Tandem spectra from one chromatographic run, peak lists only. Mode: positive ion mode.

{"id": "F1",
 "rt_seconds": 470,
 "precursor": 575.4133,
 "peaks": [[89.060, 17], [95.086, 17], [109.100, 17], [128.953, 27], [307.261, 143], [481.260, 17], [552.654, 22], [553.004, 31], [553.336, 23], [553.669, 23], [575.413, 999]]}

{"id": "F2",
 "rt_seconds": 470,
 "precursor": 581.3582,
 "peaks": [[307.263, 16], [581.358, 999]]}

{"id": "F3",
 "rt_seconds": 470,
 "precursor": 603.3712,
 "peaks": [[200.953, 7], [307.262, 12], [537.832, 8], [603.372, 999]]}

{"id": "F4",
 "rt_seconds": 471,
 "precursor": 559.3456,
 "peaks": [[307.264, 16], [559.345, 999]]}

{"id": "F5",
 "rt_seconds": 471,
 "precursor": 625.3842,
 "peaks": [[393.971, 31], [455.988, 25], [475.993, 31], [477.989, 49], [540.006, 125], [541.009, 25], [558.017, 37], [559.343, 49], [559.845, 41], [622.029, 999], [623.031, 265], [625.383, 35]]}

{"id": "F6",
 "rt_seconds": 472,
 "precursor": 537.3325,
 "peaks": [[307.263, 16], [537.331, 999]]}

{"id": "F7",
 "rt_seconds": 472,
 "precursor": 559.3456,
 "peaks": [[307.263, 10], [559.345, 999]]}

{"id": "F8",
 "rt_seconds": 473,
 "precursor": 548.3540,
 "peaks": [[90.976, 22], [216.925, 21], [307.264, 26], [515.319, 999], [515.820, 496], [516.319, 156], [516.819, 34], [517.335, 25], [545.400, 82], [546.405, 38]]}

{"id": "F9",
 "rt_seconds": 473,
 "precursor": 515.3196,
 "peaks": [[133.086, 6], [307.262, 16], [515.319, 999]]}

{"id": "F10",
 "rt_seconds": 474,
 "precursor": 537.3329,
 "peaks": [[158.967, 10], [194.934, 7], [200.950, 14], [216.921, 10], [226.955, 11], [307.261, 13], [471.289, 46], [471.795, 20], [472.313, 10], [537.332, 999]]}

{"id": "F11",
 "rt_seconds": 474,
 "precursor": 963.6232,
 "peaks": [[963.623, 999]]}

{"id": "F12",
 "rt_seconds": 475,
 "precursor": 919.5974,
 "peaks": [[919.598, 999]]}

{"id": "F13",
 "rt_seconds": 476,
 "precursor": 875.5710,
 "peaks": [[875.570, 999]]}

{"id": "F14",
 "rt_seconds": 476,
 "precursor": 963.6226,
 "peaks": [[158.961, 8], [226.948, 13], [304.260, 13], [308.263, 13], [831.546, 85], [832.552, 43], [833.549, 10], [875.579, 11], [876.578, 11], [877.582, 9], [961.600, 11], [963.622, 999]]}

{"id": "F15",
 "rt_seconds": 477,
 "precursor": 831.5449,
 "peaks": [[831.544, 999]]}

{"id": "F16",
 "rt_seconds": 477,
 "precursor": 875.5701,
 "peaks": [[875.570, 999]]}

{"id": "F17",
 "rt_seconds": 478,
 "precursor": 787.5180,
 "peaks": [[787.518, 999]]}

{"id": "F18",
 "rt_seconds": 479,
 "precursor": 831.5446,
 "peaks": [[226.948, 5], [831.544, 999]]}

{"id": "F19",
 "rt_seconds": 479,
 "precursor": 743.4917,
 "peaks": [[743.492, 999]]}

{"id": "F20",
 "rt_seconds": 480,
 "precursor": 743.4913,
 "peaks": [[743.492, 999]]}

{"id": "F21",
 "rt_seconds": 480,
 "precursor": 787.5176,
 "peaks": [[785.503, 6], [787.518, 999]]}

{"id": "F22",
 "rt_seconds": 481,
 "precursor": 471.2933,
 "peaks": [[64.980, 32], [133.085, 26], [200.949, 40], [227.123, 26], [259.119, 23], [331.171, 27], [471.293, 999]]}

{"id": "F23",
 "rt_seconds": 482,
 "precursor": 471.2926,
 "peaks": [[158.963, 79], [200.955, 84], [471.292, 999]]}

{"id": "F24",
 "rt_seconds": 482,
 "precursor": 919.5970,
 "peaks": [[226.952, 10], [644.010, 9], [787.518, 7], [919.596, 999]]}

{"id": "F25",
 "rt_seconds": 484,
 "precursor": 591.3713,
 "peaks": [[177.112, 26], [200.951, 26], [283.258, 20], [307.264, 204], [308.263, 43], [523.361, 16], [591.372, 999]]}

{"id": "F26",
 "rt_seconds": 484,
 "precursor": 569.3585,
 "peaks": [[567.387, 999], [569.359, 393]]}

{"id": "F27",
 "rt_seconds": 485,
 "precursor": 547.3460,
 "peaks": [[95.085, 5], [216.921, 5], [283.264, 40], [284.266, 12], [307.262, 20], [308.266, 6], [547.345, 999]]}

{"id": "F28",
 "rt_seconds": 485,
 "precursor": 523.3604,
 "peaks": [[243.121, 6], [283.263, 62], [284.267, 15], [523.360, 999]]}

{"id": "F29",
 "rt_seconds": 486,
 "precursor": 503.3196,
 "peaks": [[89.058, 5], [283.264, 67], [284.266, 20], [503.319, 999]]}

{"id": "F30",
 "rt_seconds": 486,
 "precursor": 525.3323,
 "peaks": [[283.265, 43], [284.269, 9], [523.361, 364], [525.332, 999]]}

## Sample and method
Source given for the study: Marine Sediment
Acquired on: impact
Method: C18 RP-UHPLC, positive mode, Bruker maXis Impact
Material: marine reef sediment
Extract: 50% methanol
Project: SEED Sediment Samples Dec 2018
Repository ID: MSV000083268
